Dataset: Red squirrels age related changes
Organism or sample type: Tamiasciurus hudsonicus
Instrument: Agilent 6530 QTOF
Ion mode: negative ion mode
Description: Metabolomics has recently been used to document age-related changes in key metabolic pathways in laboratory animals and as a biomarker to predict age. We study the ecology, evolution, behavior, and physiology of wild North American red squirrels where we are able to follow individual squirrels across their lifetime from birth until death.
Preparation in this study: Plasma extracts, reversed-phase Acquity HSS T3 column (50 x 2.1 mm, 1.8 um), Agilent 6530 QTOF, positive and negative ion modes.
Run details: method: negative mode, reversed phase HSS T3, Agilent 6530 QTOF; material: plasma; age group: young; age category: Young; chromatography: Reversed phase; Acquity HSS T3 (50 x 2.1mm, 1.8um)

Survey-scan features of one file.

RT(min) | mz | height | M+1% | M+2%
3.69 | 411.161 | 2.5e4 | 28 | -
3.69 | 273.064 | 1.9e4 | 14 | 2
3.69 | 203.082 | 1.8e4 | - | -
3.69 | 433.143 | 1.5e4 | 21 | 4
3.69 | 241.053 | 1.4e4 | 14 | 32
3.69 | 263.035 | 1.2e4 | 17 | 36
3.69 | 204.081 | 7.1e3 | - | -
3.69 | 409.167 | 4.8e3 | - | -
3.94 | 264.110 | 4.6e3 | 11 | -
3.95 | 254.081 | 3.0e4 | 13 | 34
3.95 | 218.104 | 2.5e4 | 15 | -
4.10 | 285.062 | 2.0e4 | 13 | -
4.35 | 269.067 | 4.8e3 | 18 | -
4.47 | 145.043 | 4.8e3 | - | -
4.55 | 129.055 | 7.9e3 | 9 | -
4.77 | 138.056 | 8.9e3 | 8 | -
4.77 | 182.045 | 5.6e3 | 13 | -
4.92 | 178.051 | 5.1e3 | - | -
4.95 | 129.055 | 9.8e3 | 8 | -
5.26 | 140.986 | 3.9e3 | - | -
5.35 | 261.103 | 6.2e3 | 18 | -
5.45 | 160.842 | 4.3e3 | - | -
5.46 | 137.037 | 2.4e4 | 7 | -
5.46 | 205.025 | 1.5e4 | 10 | -
5.46 | 194.996 | 8.2e3 | 11 | -
5.46 | 297.064 | 7.0e3 | 17 | -
5.90 | 173.037 | 2.5e4 | 12 | -
5.93 | 299.090 | 3.1e4 | - | -
5.94 | 367.078 | 4.7e3 | - | -
5.96 | 179.048 | 1.3e4 | - | -
5.97 | 168.989 | 2.9e4 | - | -
5.98 | 300.093 | 5.1e3 | - | -
5.99 | 212.979 | 4.2e4 | - | -
6.50 | 361.130 | 2.5e4 | 22 | 5
6.50 | 397.107 | 4.3e3 | 21 | 37
6.69 | 189.045 | 1.0e4 | 10 | -
6.73 | 345.134 | 1.6e4 | 21 | -
7.01 | 205.076 | 2.5e4 | 15 | -
7.01 | 339.127 | 4.7e3 | 22 | 37
7.01 | 303.150 | 4.2e3 | 17 | -
7.13 | 174.956 | 6.4e3 | - | -
7.55 | 345.135 | 1.1e5 | 21 | 3
7.55 | 413.122 | 7.7e3 | 23 | 6
7.65 | 222.990 | 3.8e3 | 14 | 37
7.66 | 165.032 | 3.3e4 | 11 | 1
7.66 | 353.054 | 8.4e3 | 21 | -
7.80 | 145.042 | 1.5e4 | 11 | -
7.97 | 112.986 | 1.5e4 | - | -
8.07 | 377.136 | 6.4e3 | 23 | -
8.07 | 196.025 | 4.2e3 | - | -
8.61 | 481.110 | 4.6e3 | - | -
8.62 | 781.228 | 4.8e3 | 45 | -
8.64 | 239.143 | 1.1e4 | 20 | -
8.65 | 381.111 | 1.2e5 | 21 | 33
8.65 | 693.625 | 6.0e3 | - | -
8.65 | 143.086 | 5.9e3 | 14 | -
8.65 | 819.141 | 3.9e3 | 64 | 23
8.66 | 691.277 | 2.2e6 | 44 | 12
8.66 | 345.135 | 1.5e6 | 21 | 3
8.66 | 713.259 | 2.1e5 | 41 | 10
8.66 | 691.504 | 1.7e5 | - | -
8.66 | 816.141 | 1.3e4 | - | -
8.66 | 391.139 | 4.5e3 | - | -
8.67 | 505.976 | 1.4e4 | 26 | 96
8.68 | 818.139 | 9.8e3 | - | -
8.68 | 817.144 | 6.3e3 | - | -
8.68 | 509.970 | 4.7e3 | 26 | -
8.70 | 413.122 | 3.9e4 | 21 | 4
8.71 | 403.093 | 1.1e4 | 24 | -
8.71 | 475.091 | 5.0e3 | - | -
8.71 | 781.222 | 4.7e3 | 45 | -
8.73 | 481.108 | 4.3e3 | 25 | -
8.92 | 179.048 | 4.3e3 | 16 | -
9.07 | 347.151 | 2.5e5 | 20 | 3
9.07 | 695.308 | 3.6e4 | 43 | 10
9.07 | 383.127 | 3.0e4 | 21 | 35
9.07 | 415.137 | 1.9e4 | 24 | 4
9.07 | 717.289 | 1.0e4 | 38 | 13
9.07 | 405.108 | 8.1e3 | 22 | 36
10.86 | 349.106 | 6.6e3 | 18 | 35
10.86 | 359.135 | 6.4e3 | 21 | -
10.95 | 187.097 | 1.4e4 | 12 | -
12.10 | 347.150 | 4.8e3 | 27 | -
13.04 | 256.074 | 4.6e3 | 16 | -
13.67 | 169.087 | 9.0e3 | 11 | -
14.04 | 407.207 | 1.4e4 | 23 | 5
14.04 | 397.178 | 9.5e3 | 25 | 41
15.16 | 119.036 | 2.3e4 | 2 | -
15.21 | 345.170 | 7.6e3 | 24 | -
15.27 | 221.118 | 6.3e3 | 16 | -
15.51 | 269.139 | 7.6e3 | 16 | -
15.59 | 966.001 | 4.8e4 | 19 | 2
15.59 | 119.036 | 3.4e4 | 8 | -
15.59 | 955.971 | 1.4e4 | 22 | -
15.84 | 966.001 | 4.8e4 | - | -
15.85 | 955.972 | 2.0e4 | 19 | -
15.89 | 967.002 | 9.6e3 | - | -
15.89 | 957.969 | 6.4e3 | 19 | -
15.90 | 982.991 | 5.3e3 | 21 | -
15.90 | 119.036 | 5.8e4 | 8 | -
15.93 | 253.144 | 2.3e4 | 18 | -
16.00 | 242.176 | 8.6e3 | 16 | -
16.04 | 331.155 | 4.7e3 | 23 | -
16.07 | 307.061 | 5.8e3 | - | -
16.10 | 966.001 | 6.9e4 | 23 | 3
16.10 | 119.036 | 6.5e4 | 7 | -
16.10 | 955.971 | 2.9e4 | 20 | 32
16.10 | 982.990 | 3.9e3 | - | -
16.21 | 119.036 | 6.8e4 | 6 | -
16.35 | 112.986 | 2.5e4 | - | -
16.35 | 119.036 | 1.8e5 | 7 | -
16.95 | 329.233 | 1.8e4 | 18 | 3
17.00 | 343.176 | 3.9e3 | 19 | -
17.11 | 239.129 | 4.6e3 | 16 | -
17.47 | 309.171 | 9.4e3 | 18 | 5
17.50 | 187.134 | 7.2e3 | 10 | -
17.54 | 194.082 | 5.5e4 | 12 | 2
17.58 | 293.175 | 1.3e4 | 19 | 3
17.83 | 293.176 | 4.9e3 | 18 | -
17.94 | 594.305 | 5.7e3 | 29 | -
18.03 | 541.338 | 1.4e4 | 33 | 9
18.03 | 531.309 | 4.0e3 | 37 | 40
18.08 | 594.305 | 5.5e3 | 28 | -
18.16 | 596.320 | 5.6e3 | 33 | 8
18.20 | 207.836 | 5.0e3 | - | -
18.31 | 205.839 | 5.3e3 | - | -
18.36 | 541.338 | 6.1e3 | 32 | 9
18.37 | 285.126 | 1.2e4 | - | -
18.53 | 491.193 | 4.6e3 | 30 | -
18.58 | 449.174 | 4.7e3 | 26 | 38
18.59 | 435.203 | 3.4e4 | 28 | 5
18.59 | 459.203 | 8.5e3 | 31 | 7
18.60 | 514.285 | 1.3e4 | 31 | 12
18.76 | 541.337 | 6.2e3 | 34 | 9
18.86 | 343.249 | 8.2e3 | 24 | -
19.04 | 311.223 | 4.6e3 | 23 | -
19.07 | 541.339 | 3.1e4 | 35 | 7
19.07 | 531.310 | 9.8e3 | 30 | 36
19.23 | 343.249 | 6.5e3 | 22 | -
19.43 | 437.219 | 4.1e4 | 25 | 6
19.64 | 309.207 | 8.1e3 | - | -
19.68 | 525.344 | 1.3e5 | 31 | 7
19.68 | 515.315 | 3.0e4 | 33 | 39
19.78 | 523.327 | 4.2e3 | 38 | -
19.80 | 411.203 | 5.4e3 | 27 | 6
19.86 | 233.154 | 5.6e3 | 17 | -
19.87 | 174.956 | 7.6e3 | - | -
19.90 | 311.222 | 5.5e3 | 23 | -
19.97 | 277.178 | 8.7e3 | 19 | -
19.98 | 580.325 | 6.3e3 | 27 | 9
20.02 | 604.203 | 4.9e3 | 37 | 74
20.02 | 525.345 | 7.8e5 | 32 | 6
20.02 | 515.315 | 1.5e5 | 29 | 36
20.02 | 995.660 | 4.9e4 | 58 | 48
20.03 | 327.217 | 5.9e3 | 30 | 7
20.14 | 309.207 | 3.8e4 | - | -
20.20 | 257.176 | 5.6e3 | 18 | -
20.23 | 310.211 | 8.5e3 | - | -
20.25 | 311.222 | 3.8e4 | 22 | -
20.25 | 379.210 | 3.9e3 | 20 | -
20.42 | 385.223 | 1.2e4 | 22 | 5
20.44 | 221.155 | 3.1e4 | 16 | 1
20.44 | 257.131 | 9.2e3 | 15 | 38
20.53 | 397.223 | 1.3e4 | 26 | 5
20.77 | 309.207 | 3.9e3 | 20 | -
21.22 | 250.145 | 2.0e4 | 19 | -
21.23 | 269.212 | 4.8e3 | 23 | -
21.26 | 305.180 | 4.0e3 | 15 | -
21.29 | 315.253 | 5.7e3 | 20 | -
21.42 | 265.148 | 5.7e4 | 14 | 6
21.47 | 271.228 | 1.3e4 | 20 | -
21.47 | 577.245 | 1.2e4 | 27 | 38
21.47 | 587.274 | 1.1e4 | 31 | 12
21.47 | 673.220 | 4.3e3 | 36 | 22
21.56 | 376.202 | 3.8e3 | 51 | -
21.57 | 311.222 | 1.3e4 | 21 | -
21.59 | 295.228 | 6.4e4 | 18 | -
21.59 | 363.216 | 5.0e3 | 25 | -
21.60 | 293.212 | 4.6e4 | 19 | -
21.64 | 512.299 | 7.8e3 | 28 | -
21.65 | 589.245 | 5.1e3 | 31 | 42
21.65 | 599.276 | 5.0e3 | 34 | 12
21.69 | 293.212 | 3.3e4 | 19 | -
21.69 | 271.227 | 6.7e3 | 23 | -
21.71 | 311.223 | 2.2e4 | 21 | 5
21.78 | 144.923 | 1.1e4 | 19 | -
21.79 | 297.153 | 2.7e4 | 20 | 7
21.82 | 319.228 | 1.9e4 | 23 | -
21.83 | 378.245 | 1.9e4 | 23 | 6
21.84 | 199.170 | 1.1e4 | 14 | -
21.84 | 299.096 | 5.0e3 | 26 | -
21.84 | 318.070 | 4.3e3 | - | -
21.84 | 267.157 | 4.0e3 | - | -
21.85 | 328.099 | 4.0e3 | - | -
21.86 | 58.997 | 5.5e3 | - | -
21.87 | 361.206 | 1.1e5 | 20 | 8
21.87 | 120.996 | 6.9e4 | 4 | 5
21.87 | 397.182 | 2.1e4 | 22 | 38
21.87 | 429.193 | 1.7e4 | 23 | 11
21.87 | 723.419 | 8.5e3 | 42 | 23
21.87 | 419.165 | 8.1e3 | 18 | 38
21.87 | 562.315 | 7.7e3 | 33 | 17
21.87 | 313.239 | 6.8e3 | 21 | 7
21.88 | 295.228 | 2.3e4 | 19 | -
21.88 | 297.242 | 1.6e4 | 21 | -
21.89 | 739.414 | 1.1e4 | 41 | 21
21.90 | 531.134 | 4.3e3 | - | -
21.91 | 496.100 | 2.9e4 | 34 | 44
21.91 | 153.868 | 4.9e3 | - | -
21.92 | 755.410 | 1.4e6 | 43 | 20
21.92 | 377.201 | 8.6e5 | 20 | 7
21.92 | 136.992 | 6.2e5 | 4 | 4
21.92 | 413.178 | 1.8e5 | 20 | 38
21.92 | 477.127 | 1.7e5 | 30 | 12
21.92 | 777.392 | 1.6e5 | 40 | 18
21.92 | 538.043 | 6.3e4 | 23 | 100
21.92 | 197.808 | 2.7e4 | 3 | 50
21.92 | 195.811 | 2.4e4 | - | -
21.92 | 542.037 | 2.2e4 | 22 | 17
21.92 | 73.030 | 1.7e4 | 4 | -
21.92 | 870.517 | 8.1e3 | 51 | 27
21.92 | 475.133 | 7.7e3 | 24 | -
21.92 | 838.333 | 7.3e3 | - | -
21.92 | 675.361 | 6.7e3 | 36 | 19
21.92 | 134.894 | 6.6e3 | - | -
21.92 | 880.273 | 6.4e3 | 45 | 91
21.92 | 417.175 | 5.0e3 | 18 | -
21.92 | 536.060 | 4.0e3 | - | -
21.92 | 839.347 | 5.9e3 | 41 | 26
21.93 | 845.374 | 5.3e3 | 48 | -
21.94 | 538.315 | 6.3e3 | - | -
21.94 | 505.073 | 4.4e3 | - | -
21.95 | 445.188 | 4.7e4 | 22 | 9
21.95 | 435.160 | 2.0e4 | 19 | 39
21.95 | 513.175 | 7.2e3 | 24 | 17
21.95 | 506.128 | 6.7e3 | - | -
21.95 | 507.153 | 4.5e3 | - | -
21.97 | 257.177 | 5.2e3 | - | -
22.01 | 564.332 | 1.7e5 | 28 | 6
22.01 | 554.302 | 2.7e4 | 29 | 36
22.01 | 249.150 | 1.6e4 | 19 | -
22.01 | 632.318 | 1.2e4 | 33 | 11
22.01 | 622.291 | 4.1e3 | 34 | 41
22.02 | 163.897 | 4.1e3 | - | -
22.03 | 588.332 | 3.6e4 | 33 | 7
22.03 | 526.316 | 2.6e4 | 27 | 9
22.03 | 144.923 | 1.4e4 | 18 | 14
22.03 | 119.036 | 9.1e3 | 8 | -
22.03 | 383.229 | 7.2e3 | 26 | -
22.03 | 578.303 | 7.2e3 | 35 | 37
22.03 | 516.286 | 5.3e3 | 33 | 34
22.03 | 314.120 | 3.9e3 | - | -
22.04 | 130.944 | 5.0e4 | 13 | 4
22.04 | 100.934 | 3.6e4 | 12 | -
22.04 | 476.279 | 3.6e4 | 25 | 6
22.04 | 116.928 | 1.8e4 | - | -
22.04 | 381.260 | 7.1e3 | 24 | -
22.04 | 380.258 | 6.8e3 | - | -
22.04 | 174.955 | 5.5e3 | - | -
22.06 | 500.278 | 2.5e4 | 27 | -
22.10 | 297.243 | 2.0e4 | 20 | -
22.11 | 309.174 | 6.4e3 | - | -
22.12 | 227.201 | 2.4e4 | 15 | -
22.12 | 622.291 | 7.1e3 | - | -
22.12 | 433.236 | 6.4e3 | - | -
22.13 | 632.319 | 2.7e4 | 31 | 8
22.13 | 636.261 | 6.3e3 | 46 | 17
22.13 | 790.525 | 6.1e3 | 50 | -
22.13 | 700.308 | 5.2e3 | 39 | -
22.14 | 564.332 | 6.5e5 | 30 | 6
22.14 | 554.303 | 7.5e4 | 28 | 36
22.14 | 504.310 | 8.1e3 | 30 | -
22.14 | 650.277 | 6.6e3 | 40 | 16
22.15 | 588.332 | 1.1e5 | 31 | 6
22.15 | 818.591 | 5.9e3 | 51 | 16
22.15 | 840.508 | 5.8e3 | 50 | -
22.15 | 656.321 | 5.4e3 | 36 | -
22.15 | 375.186 | 4.6e3 | 22 | -
22.15 | 386.197 | 3.8e3 | - | -
22.16 | 578.303 | 1.4e4 | 32 | 39
22.16 | 995.611 | 8.5e3 | 53 | 24
22.16 | 612.329 | 6.8e3 | 37 | -
22.17 | 476.279 | 6.6e4 | 26 | 6
22.17 | 500.279 | 2.0e4 | 29 | 6
22.18 | 540.332 | 1.3e5 | 27 | 6
22.18 | 299.259 | 4.7e4 | 21 | 4
22.18 | 530.302 | 2.0e4 | 27 | 37
22.18 | 367.245 | 8.1e3 | 24 | -
22.18 | 335.234 | 4.9e3 | 24 | 32
22.19 | 608.320 | 8.2e3 | 37 | 11
22.19 | 712.404 | 7.4e3 | 38 | -
22.21 | 413.214 | 4.1e3 | 29 | -
22.23 | 136.992 | 4.3e3 | - | -
22.25 | 389.163 | 6.8e3 | 22 | -
22.26 | 363.254 | 8.4e3 | 29 | -
22.26 | 463.289 | 4.4e3 | - | -
22.27 | 321.175 | 1.4e5 | 17 | 7
22.27 | 694.395 | 1.3e4 | 41 | 12
22.27 | 285.208 | 6.9e3 | 19 | -
22.28 | 594.342 | 7.7e3 | 31 | -
22.29 | 598.290 | 7.3e3 | - | -
22.30 | 608.333 | 3.3e4 | 33 | 7
22.30 | 816.506 | 1.3e4 | 44 | 19
22.30 | 676.312 | 6.3e3 | - | -
22.30 | 664.384 | 5.2e3 | 36 | -
22.30 | 173.927 | 4.4e3 | - | -
22.31 | 540.332 | 7.4e5 | 27 | 5
22.31 | 530.303 | 8.4e4 | 25 | 33
22.31 | 480.309 | 1.0e4 | 28 | -
22.31 | 626.281 | 7.4e3 | 40 | 13
22.31 | 612.262 | 6.0e3 | 45 | -
22.32 | 400.213 | 2.3e4 | 25 | -
22.32 | 271.228 | 6.4e3 | 20 | -
22.33 | 452.279 | 1.3e4 | 28 | -
22.33 | 257.212 | 4.8e3 | - | -
22.33 | 566.347 | 5.9e4 | 29 | 7
22.33 | 299.202 | 9.8e3 | 24 | -
22.33 | 556.318 | 8.1e3 | 42 | 38
22.33 | 299.254 | 4.2e3 | - | -
22.34 | 656.378 | 1.4e4 | 34 | -
22.34 | 478.294 | 1.2e4 | 31 | -
22.35 | 590.346 | 1.9e4 | 30 | 8
22.37 | 670.394 | 5.3e4 | 35 | 8
22.37 | 638.368 | 1.4e4 | 35 | 11
22.37 | 660.366 | 9.5e3 | 36 | 39
22.37 | 251.201 | 9.1e3 | 14 | -
22.37 | 738.391 | 4.2e3 | 44 | -
22.38 | 719.334 | 9.5e3 | - | -
22.38 | 614.345 | 6.6e3 | 41 | -
22.38 | 720.389 | 6.3e3 | 42 | 21
22.38 | 711.305 | 5.2e3 | - | -
22.38 | 805.278 | 4.4e3 | 44 | -
22.39 | 709.304 | 1.2e4 | - | -
22.39 | 241.217 | 5.8e3 | 17 | -
22.39 | 712.396 | 5.3e3 | 35 | -
22.40 | 726.420 | 1.2e4 | 40 | -
22.43 | 634.340 | 3.1e4 | - | -
22.43 | 842.521 | 6.2e3 | 46 | 22
22.43 | 652.296 | 6.2e3 | 44 | -
22.43 | 638.281 | 5.2e3 | 38 | -
22.43 | 566.348 | 5.3e5 | 29 | 6
22.43 | 556.319 | 6.3e4 | 28 | 36
22.43 | 702.326 | 6.6e3 | - | -
22.43 | 506.325 | 6.6e3 | 29 | -
22.43 | 624.307 | 6.5e3 | 31 | 43
22.43 | 129.937 | 4.0e3 | - | -
22.44 | 478.295 | 5.0e4 | 29 | 5
22.44 | 399.275 | 3.9e3 | - | -
22.45 | 305.179 | 8.1e3 | 23 | 14
22.47 | 696.409 | 1.5e4 | 41 | 21
22.48 | 271.228 | 1.4e4 | 19 | -
22.48 | 319.159 | 1.1e4 | - | -
22.48 | 862.552 | 8.0e3 | - | -
22.48 | 297.244 | 5.4e3 | - | -
22.49 | 885.551 | 2.9e4 | 50 | -
22.49 | 557.331 | 4.6e3 | - | -
22.49 | 650.398 | 3.9e3 | - | -
22.50 | 227.202 | 5.1e4 | 15 | -
22.50 | 295.189 | 1.3e4 | 19 | -
22.50 | 327.127 | 6.4e3 | 29 | -
22.50 | 356.130 | 5.9e3 | - | -
22.50 | 273.207 | 5.1e3 | - | -
22.50 | 573.492 | 4.9e3 | 44 | -
22.50 | 346.101 | 4.6e3 | - | -
22.50 | 582.358 | 4.6e3 | 52 | -
22.51 | 664.384 | 6.7e3 | - | -
22.51 | 752.436 | 6.1e3 | 45 | -
22.51 | 400.156 | 4.9e3 | - | -
22.51 | 375.133 | 4.5e3 | 20 | 43
22.52 | 680.383 | 4.4e3 | 38 | -
22.53 | 554.347 | 4.2e4 | 31 | -
22.53 | 544.316 | 7.0e3 | - | -
22.53 | 389.247 | 5.9e3 | 26 | -
22.53 | 313.237 | 4.3e3 | 22 | -
22.53 | 750.450 | 4.2e3 | 36 | -
22.53 | 399.274 | 3.9e3 | - | -
22.53 | 721.306 | 5.2e3 | 42 | 52
22.53 | 353.201 | 3.9e3 | 23 | -
22.54 | 712.440 | 6.6e3 | 46 | -
22.54 | 680.401 | 4.2e3 | - | -
22.55 | 283.192 | 8.7e3 | 19 | -
22.56 | 592.362 | 8.3e3 | 36 | 17
22.56 | 327.256 | 4.3e3 | 27 | -
22.56 | 526.350 | 4.3e3 | - | -
22.57 | 664.419 | 1.4e4 | 37 | 12
22.57 | 367.245 | 1.4e4 | 25 | -
22.58 | 740.436 | 1.1e4 | 41 | 13
22.58 | 450.172 | 6.9e3 | 39 | 12
22.58 | 425.151 | 4.7e3 | - | -
22.58 | 718.425 | 3.8e3 | - | -
22.58 | 277.218 | 2.1e5 | 19 | 2
22.58 | 345.205 | 2.1e4 | 22 | -
22.58 | 623.508 | 9.4e3 | 47 | 17
22.58 | 609.492 | 9.2e3 | 46 | 21
22.58 | 682.393 | 7.4e3 | 48 | -
22.58 | 690.400 | 6.0e3 | 43 | -
22.58 | 406.145 | 5.1e3 | - | -
22.58 | 577.423 | 4.8e3 | 42 | -
22.58 | 377.145 | 4.7e3 | - | -
22.58 | 335.176 | 4.3e3 | - | -
